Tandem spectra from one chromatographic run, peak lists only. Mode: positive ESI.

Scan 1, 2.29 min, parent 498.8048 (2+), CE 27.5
89.0604	30
90.9772	13
96.9632	8
115.0395	8
123.1172	40
133.0863	23
149.1177	8
158.9644	12
159.0655	9
164.9209	68
166.1595	8
171.0808	11
177.1126	13
184.1337	10
202.1077	28
216.1234	100
226.9520	19
265.1228	39
284.1864	13
284.6840	38
291.1941	9
294.8789	31
298.2020	13
327.2018	8
362.8657	18
391.7441	43
485.2867	19
699.4062	11

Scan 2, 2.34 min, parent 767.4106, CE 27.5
55.8991	1
78.9951	1
96.9636	5
101.9820	1
174.9671	1
288.1489	1
333.1679	2
396.0217	1
414.3295	1
457.2333	2
473.2280	3
489.1859	2
489.2212	14
709.5111	1
711.3476	4
718.9398	1
758.2251	1
767.4100	100

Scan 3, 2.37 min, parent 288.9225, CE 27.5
90.9773	100
220.9349	12

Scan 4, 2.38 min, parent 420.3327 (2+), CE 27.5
60.0817	18
66.5137	33
80.9486	19
81.0707	14
83.0863	16
89.0604	47
90.9774	20
95.0861	44
107.0861	23
109.1018	22
121.1015	33
123.1173	29
133.0863	42
135.1172	98
151.0972	19
153.1277	24
164.9211	25
171.1385	22
180.8945	14
191.1798	45
195.1233	100
202.1078	23
209.1905	13
216.1231	24
284.8504	18
294.8790	17
312.7150	17
313.2166	17

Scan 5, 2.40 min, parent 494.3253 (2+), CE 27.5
86.0972	7
96.9628	6
104.1076	70
184.0737	100
232.9085	4
311.2585	4
358.1509	4
368.8233	5
476.3145	9
494.3246	15

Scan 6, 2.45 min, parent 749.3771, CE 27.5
62.0477	25
68.9013	31
89.0607	32
96.9643	100
102.8898	32
104.1208	28
111.0499	26
133.0864	42
136.0487	25
158.0971	27
216.8248	33
252.1133	30
561.0345	35

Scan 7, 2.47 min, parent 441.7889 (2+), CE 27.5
66.2235	13
66.2255	13
71.0863	17
81.0707	19
85.1019	12
89.0604	48
90.9773	25
102.0919	94
121.0653	24
123.1173	65
133.0863	40
165.0914	14
184.1337	16
184.1703	14
202.1078	43
216.1235	90
220.9349	23
234.1782	30
284.1863	26
284.6833	29
288.9226	15
334.7281	100
335.2298	23
357.1478	36
391.7438	16
441.7884	34
485.2864	23
585.3752	22

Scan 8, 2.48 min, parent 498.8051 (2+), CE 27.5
81.0706	10
84.0815	11
89.0604	16
90.9774	12
96.9624	6
115.0394	5
123.1173	37
133.0863	16
158.9644	14
159.0657	10
164.9209	78
171.0808	18
176.0922	5
184.1338	6
202.1079	33
216.1234	100
226.9520	21
250.1547	9
284.1860	9
284.6840	42
294.8787	31
313.2742	7
362.8659	12
391.7440	41
392.2461	7
485.2863	15
498.8048	6
699.4080	13

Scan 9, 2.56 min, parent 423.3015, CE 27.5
58.0660	4
338.2484	100
423.3015	32

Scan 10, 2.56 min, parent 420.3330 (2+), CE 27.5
60.0817	8
80.9486	13
83.0863	15
84.0815	9
89.0604	38
90.9772	11
95.0861	29
96.9614	9
96.9649	25
107.0861	13
109.1016	25
121.1016	13
123.1174	22
133.0862	32
135.1172	79
149.1329	12
151.0968	17
153.1278	16
164.9208	13
171.1384	11
191.1798	38
195.1232	100
202.1079	15
209.1908	12
216.1232	31
294.8788	18
312.7156	11
313.2175	21

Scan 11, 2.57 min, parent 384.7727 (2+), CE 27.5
62.0609	7
66.3355	13
81.0707	12
95.0862	4
96.9645	7
102.0920	100
123.1173	21
128.1073	6
164.9205	5
180.8951	7
184.1701	10
193.1391	5
202.1081	12
234.1781	13
248.8821	5
273.0293	5
284.1865	8
284.6848	7
314.7132	6
324.3264	4
328.1456	6
329.1469	6
334.7286	16
335.2298	5
384.7729	37
485.2861	5
585.3762	27
586.3799	7

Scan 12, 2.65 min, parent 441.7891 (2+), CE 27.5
65.8209	31
81.0706	21
84.0814	15
89.0604	20
90.9772	16
96.9636	15
102.0919	98
121.0652	13
123.1173	78
133.0864	14
184.1336	21
202.1077	49
216.1235	100
220.9348	30
234.1779	16
284.1863	27
284.6839	40
285.1853	16
288.9223	17
291.1944	10
334.7281	83
335.2303	28
357.1477	44
391.7440	13
441.7890	46
485.2878	21
585.3763	27
699.4106	18

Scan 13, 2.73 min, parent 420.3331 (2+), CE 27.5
60.0816	13
66.3419	17
66.3440	14
80.9486	11
83.0863	16
89.0604	39
90.9774	10
95.0862	31
96.9632	15
107.0862	14
109.1017	15
121.1017	19
123.1173	28
133.0864	34
135.1172	96
149.1328	13
151.0968	20
153.1277	25
164.9211	17
171.1383	14
191.1799	42
195.1233	100
202.1081	19
216.1236	28
294.8785	23
312.7152	9
313.2169	19
360.8921	9

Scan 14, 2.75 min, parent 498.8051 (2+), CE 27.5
81.0705	5
84.0814	7
89.0603	8
90.9773	13
96.9628	15
123.1174	38
133.0863	6
158.9644	25
159.0653	9
164.9210	80
184.1338	12
202.1077	27
216.1235	100
226.9522	24
284.1861	10
284.6838	33
285.1829	5
291.1939	10
294.8796	30
298.2023	8
354.9373	6
362.8669	15
391.7448	27
430.7946	5
485.2862	14
498.8040	13
699.4083	17
742.4499	5

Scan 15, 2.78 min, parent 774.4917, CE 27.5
141.0661	4
159.0769	18
209.1177	13
237.1127	100
265.1806	4
293.1754	42
307.1296	8
363.1923	9
395.1825	3
451.2452	7
617.3082	3

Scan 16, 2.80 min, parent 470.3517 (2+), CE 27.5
66.3428	26
66.3492	6
71.0864	15
80.9486	5
85.1019	11
87.0449	7
89.0604	100
90.0637	11
90.9772	7
91.0647	5
96.9644	11
121.1231	7
124.0813	8
133.0864	94
134.0898	18
135.0906	7
149.1177	16
150.1211	6
164.9208	6
177.1127	34
178.1164	10
180.8949	6
221.1384	6
283.1765	11
284.1793	11
285.1810	11
385.1787	20
385.8119	5

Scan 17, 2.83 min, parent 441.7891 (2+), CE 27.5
81.0707	17
84.0815	14
90.9773	22
96.9633	29
102.0919	100
123.1173	76
133.0864	9
159.0657	11
176.0923	9
184.1336	27
184.1703	13
202.1081	40
216.1235	96
220.9351	37
234.1778	20
284.1860	25
284.6842	45
285.1841	13
288.9229	21
291.1939	9
334.7283	86
335.2299	20
357.1474	50
391.7445	26
441.7893	43
485.2881	21
585.3757	36
699.4069	15

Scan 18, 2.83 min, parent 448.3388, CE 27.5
89.0605	11
90.9774	3
133.0864	9
164.9209	4
219.1749	100
230.2484	37
306.8524	3

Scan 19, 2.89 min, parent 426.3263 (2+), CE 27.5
65.8934	44
71.0864	10
80.9487	8
85.1020	10
89.0604	100
90.9773	13
96.9651	9
103.0759	7
123.1173	8
124.0813	7
133.0863	84
134.0897	11
149.1178	18
164.9208	22
177.1126	24
178.1155	6
202.1075	7
221.1390	8
222.8795	11
232.9086	12
239.1493	10
240.1529	19
241.1547	15
284.6848	10
306.8524	36
326.3065	7
358.1514	20
368.8230	12

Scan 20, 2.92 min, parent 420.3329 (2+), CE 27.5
60.0816	16
65.7492	50
80.9486	14
83.0862	18
89.0605	32
90.9773	12
95.0862	26
96.9636	22
107.0862	13
109.1017	15
121.1017	24
123.1172	28
133.0863	25
135.1172	96
140.1435	10
151.0967	12
153.1277	20
164.9208	10
171.1384	14
191.1797	34
195.1231	100
202.1078	21
216.1231	26
216.9236	10
249.8992	10
294.8791	19
312.7143	21
313.2162	13

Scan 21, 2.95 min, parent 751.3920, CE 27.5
96.9631	2
441.2365	1
457.2310	2
473.2058	1
500.2509	1
665.3398	1
666.3499	1
695.3532	2
718.4177	3
751.3961	100

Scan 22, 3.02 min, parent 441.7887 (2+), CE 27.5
66.3426	11
66.3446	16
81.0706	26
90.9773	30
96.9648	12
102.0919	92
107.9673	15
123.1173	53
159.0655	16
184.1337	19
184.1701	16
202.1078	38
216.1235	100
220.9348	38
234.1781	19
250.1546	10
284.1859	21
284.6835	44
285.1841	11
288.9227	17
334.7281	81
335.2302	25
357.1476	61
391.7441	15
441.7886	40
485.2878	21
585.3751	26
699.4062	13

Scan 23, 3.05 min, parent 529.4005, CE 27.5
86.0971	5
184.0738	100

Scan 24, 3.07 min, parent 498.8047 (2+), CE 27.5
81.0707	12
84.0816	9
89.0604	10
90.9773	19
123.1172	33
133.0863	8
158.9644	20
159.0658	12
164.9209	100
176.0922	7
184.0739	26
184.1339	12
185.0774	12
186.0786	7
202.1078	25
216.1235	92
226.9519	39
284.1864	11
284.6841	27
285.1829	9
291.1945	9
294.8789	42
298.2025	9
362.8660	21
391.7441	33
485.2859	17
498.8055	8
699.4092	14

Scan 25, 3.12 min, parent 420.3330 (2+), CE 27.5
66.3441	25
80.9487	17
83.0862	8
89.0604	28
90.9773	14
93.0706	8
95.0861	27
96.9643	14
107.0861	15
109.1016	16
121.1016	14
123.1172	17
133.0861	25
135.1172	89
151.0968	15
153.1279	23
164.9209	12
171.1256	8
171.1385	19
191.1799	30
195.1232	100
202.1080	11
216.1234	15
216.9231	11
226.9521	9
249.8986	12
294.8790	14
313.2164	8

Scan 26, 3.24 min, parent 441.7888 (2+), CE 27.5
65.5843	69
81.0705	19
83.0862	10
84.0814	11
90.9773	36
96.9650	22
102.0920	83
107.9673	19
123.1173	74
159.0654	11
184.1337	21
184.1701	15
202.1075	29
216.1236	100
220.9351	55
234.1784	27
284.1862	33
284.6840	56
285.1846	16
288.9230	22
291.1937	11
334.7281	80
335.2302	23
357.1477	66
441.7888	32
485.2876	20
585.3753	28
699.4075	17

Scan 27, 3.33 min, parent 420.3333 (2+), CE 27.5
60.0817	20
66.3439	18
66.3458	9
80.9486	15
83.0863	18
89.0604	35
90.9774	10
95.0862	27
96.9647	14
109.1019	13
121.1017	12
123.1173	17
133.0863	21
135.1173	100
149.1329	9
151.0970	16
153.1276	22
158.9645	13
164.9212	15
171.1261	9
171.1384	26
191.1799	40
195.1232	76
202.1078	12
216.1239	17
216.9239	10
294.8795	15
312.7152	10

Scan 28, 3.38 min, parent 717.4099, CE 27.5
159.0767	1
160.0800	1
307.1293	1
308.1327	2
309.1349	1
439.2212	2
475.1988	1
717.4104	100

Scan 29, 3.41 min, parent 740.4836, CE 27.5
259.1698	100

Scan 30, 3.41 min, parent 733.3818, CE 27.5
57.0707	1
89.0604	2
96.9626	1
96.9656	1
133.0864	1
184.0735	1
210.0761	1
677.3432	1
733.3836	100

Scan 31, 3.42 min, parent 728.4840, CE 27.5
135.1172	4
141.0661	5
159.0768	40
219.1748	3
307.1295	100
325.1400	15
363.1920	10
455.1824	12
473.1931	45

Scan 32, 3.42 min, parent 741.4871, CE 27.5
259.1699	100
260.1733	64
323.1600	22
441.2371	18
463.2190	12
481.2296	4
685.3448	3

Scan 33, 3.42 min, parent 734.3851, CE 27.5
89.0601	3
96.9651	3
129.1612	1
133.0865	2
184.0738	3
444.6822	1
734.3871	100

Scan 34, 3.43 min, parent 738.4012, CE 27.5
82.0421	1
82.0451	3
87.8941	1
96.9644	4
253.1892	1
259.1697	7
284.7061	1
312.3141	1
385.9986	1
402.9496	1
447.3460	1
451.2415	1
547.5673	1
559.3820	1
600.4818	1
738.4033	100

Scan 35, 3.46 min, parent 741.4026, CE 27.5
96.9647	2
203.1068	1
259.1698	37
260.1732	23
307.1293	1
323.1599	30
366.2021	3
370.1995	2
392.1823	2
407.1568	2
441.2369	28
463.2190	19
481.2293	5
685.3440	6
741.4073	100

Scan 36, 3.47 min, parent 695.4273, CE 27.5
203.1070	5
259.1698	100

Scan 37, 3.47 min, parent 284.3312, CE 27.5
60.0816	1
71.0863	1
85.1018	1
89.0602	2
96.9654	1
133.0863	1
164.9208	2
284.3317	100

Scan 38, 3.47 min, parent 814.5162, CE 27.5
118.0867	100

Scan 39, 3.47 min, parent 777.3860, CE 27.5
79.9363	4
80.9486	8
96.9648	3
719.4252	100
741.4075	5

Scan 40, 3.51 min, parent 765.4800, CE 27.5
69.0456	100

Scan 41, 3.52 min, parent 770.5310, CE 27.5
74.0721	5
74.0973	100

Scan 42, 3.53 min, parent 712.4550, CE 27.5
259.1697	100

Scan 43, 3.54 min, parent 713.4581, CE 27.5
203.1072	4
259.1699	100
260.1732	67

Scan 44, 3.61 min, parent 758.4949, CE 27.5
60.0565	26
60.0818	15
89.1219	11
95.0913	11
96.9644	38
110.9046	11
141.0657	13
154.9877	11
159.0768	100
165.0550	18
184.0738	57
193.1227	45
221.1178	87
246.0028	11
307.1295	79
312.1180	10
323.1249	21
325.1401	47
363.1917	26
377.1251	12
379.1866	12
435.2495	27
471.1768	17
489.1860	41
595.7398	13
631.4642	12
643.7389	11
713.4719	13

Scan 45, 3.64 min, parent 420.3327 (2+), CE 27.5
60.0817	11
66.2025	29
80.9486	16
81.0705	11
83.0863	9
89.0604	30
90.9774	17
95.0863	23
96.9645	18
107.0863	12
109.1018	18
121.1017	20
123.1175	10
133.0864	28
135.1172	90
149.1179	10
151.0971	15
153.1279	18
164.9210	20
171.1384	36
191.1797	37
195.1232	100
202.1081	10
216.1237	11
216.9232	15
226.9520	11
294.8794	28
313.2168	12

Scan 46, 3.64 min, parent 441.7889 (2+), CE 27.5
81.0706	23
84.0815	14
89.0603	21
90.9774	41
96.9615	13
96.9649	44
102.0919	96
107.9673	16
123.1173	79
133.0863	17
159.0656	14
184.1339	20
184.1700	18
202.1079	55
216.1235	100
220.9351	74
234.1781	25
284.1863	19
284.6836	60
288.9231	38
291.1936	12
334.7284	82
335.2299	43
357.1477	98
391.7438	22
441.7890	36
485.2857	30
585.3768	35

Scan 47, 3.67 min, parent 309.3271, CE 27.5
59.0501	2
96.9629	1
101.0967	1
117.0914	1
164.9209	1
166.9166	1
309.3271	100

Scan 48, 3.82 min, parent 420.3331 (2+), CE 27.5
60.0816	12
80.9485	18
89.0603	25
90.9774	25
95.0862	26
96.9625	23
96.9659	12
107.0711	10
107.0861	8
109.1017	15
121.1017	16
123.1173	10
133.0864	21
135.1172	95
149.1327	12
151.0970	11
153.1279	21
158.9644	9
164.9209	19
171.1383	43
191.1798	44
195.1232	100
209.1904	9
216.1237	11
216.9232	18
226.9519	15
294.8790	16
313.2170	18

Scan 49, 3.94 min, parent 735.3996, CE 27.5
75.8774	3
77.0493	3
87.0447	3
89.0603	5
96.9625	7
96.9658	6
114.1351	3
142.8872	3
164.8131	3
184.0742	3
191.9761	3
473.8717	3
505.3287	3
538.0801	3
545.5537	3
559.7361	4
623.2209	3
665.1375	4
735.3994	100

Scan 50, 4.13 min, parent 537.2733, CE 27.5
89.0604	4
96.9649	4
221.0190	33
284.9905	100
343.1319	3
473.3017	9
537.2731	23

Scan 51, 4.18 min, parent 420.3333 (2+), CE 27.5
60.0817	17
65.5884	28
65.5904	41
80.9486	33
83.0862	13
89.0604	26
90.9773	30
95.0861	27
96.9653	19
107.0709	11
107.0861	19
109.1017	18
121.1017	19
123.1173	15
133.0862	24
135.1172	94
151.0972	19
153.1280	17
158.9644	26
164.9207	30
171.1382	34
191.1798	51
195.1231	100
216.9233	20
226.9521	12
249.8983	12
294.8792	23
312.7151	12

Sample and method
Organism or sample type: Homo sapiens
Instrument: Thermo Q Exactive Orbitrap
Study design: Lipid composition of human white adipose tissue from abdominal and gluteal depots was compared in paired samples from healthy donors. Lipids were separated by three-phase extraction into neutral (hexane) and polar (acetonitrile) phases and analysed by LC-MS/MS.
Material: adipose tissue
Extract: acetonitrile phase (polar lipids)
Clinical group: healthy
This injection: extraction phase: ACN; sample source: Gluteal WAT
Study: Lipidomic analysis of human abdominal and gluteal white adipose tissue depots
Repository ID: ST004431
